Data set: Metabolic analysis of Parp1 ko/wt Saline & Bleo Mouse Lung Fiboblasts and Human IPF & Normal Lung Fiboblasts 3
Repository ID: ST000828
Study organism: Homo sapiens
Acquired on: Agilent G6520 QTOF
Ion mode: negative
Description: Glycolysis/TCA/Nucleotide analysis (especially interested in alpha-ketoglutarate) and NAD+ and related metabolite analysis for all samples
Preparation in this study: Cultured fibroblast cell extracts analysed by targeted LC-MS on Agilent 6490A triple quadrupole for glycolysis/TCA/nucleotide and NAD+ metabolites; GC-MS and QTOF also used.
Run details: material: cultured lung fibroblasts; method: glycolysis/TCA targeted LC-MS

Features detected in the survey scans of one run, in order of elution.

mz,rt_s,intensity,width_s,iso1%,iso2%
256.235,1148,1.2e3,116,-,-
638.075,1148,1.2e3,15,-,-
354.961,1148,7.6e2,6,-,-
380.991,1148,6.3e2,12,-,-
475.027,1149,6.2e2,9,-,-
377.992,1150,1.2e3,13,-,-
417.092,1150,1.1e3,15,-,-
333.020,1150,7.9e2,15,-,-
884.006,1150,5.4e2,35,-,-
299.001,1151,8.4e2,29,-,-
1063.025,1151,7.0e2,64,-,-
579.034,1151,4.7e2,9,-,-
196.037,1154,9.8e2,20,-,-
467.043,1155,9.1e2,11,-,-
856.979,1155,8.6e2,142,-,-
393.037,1155,8.1e2,7,-,-
176.985,1155,5.6e2,5,-,-
130.087,1155,5.5e2,68,-,-
489.025,1156,6.1e2,10,-,-
969.010,1156,5.6e2,24,-,-
152.046,1156,5.4e2,14,-,-
491.018,1157,7.2e2,8,-,-
173.126,1157,5.7e2,9,-,-
396.049,1157,5.6e2,6,-,-
179.030,1158,8.0e2,17,-,-
116.969,1158,7.7e2,23,-,-
766.050,1159,9.2e2,18,-,-
176.044,1159,7.8e2,29,-,-
129.089,1159,6.3e2,66,-,-
802.032,1160,8.1e2,16,-,-
820.044,1160,6.9e2,9,-,-
405.022,1160,6.2e2,10,-,-
284.269,1160,5.7e2,8,-,-
300.015,1161,8.8e2,19,-,-
425.088,1161,7.6e2,26,-,-
822.014,1161,6.8e2,13,-,-
405.028,1161,5.0e2,6,-,-
754.057,1161,4.7e2,11,-,-
121.032,1162,7.9e2,14,-,-
709.934,1162,5.1e2,12,-,-
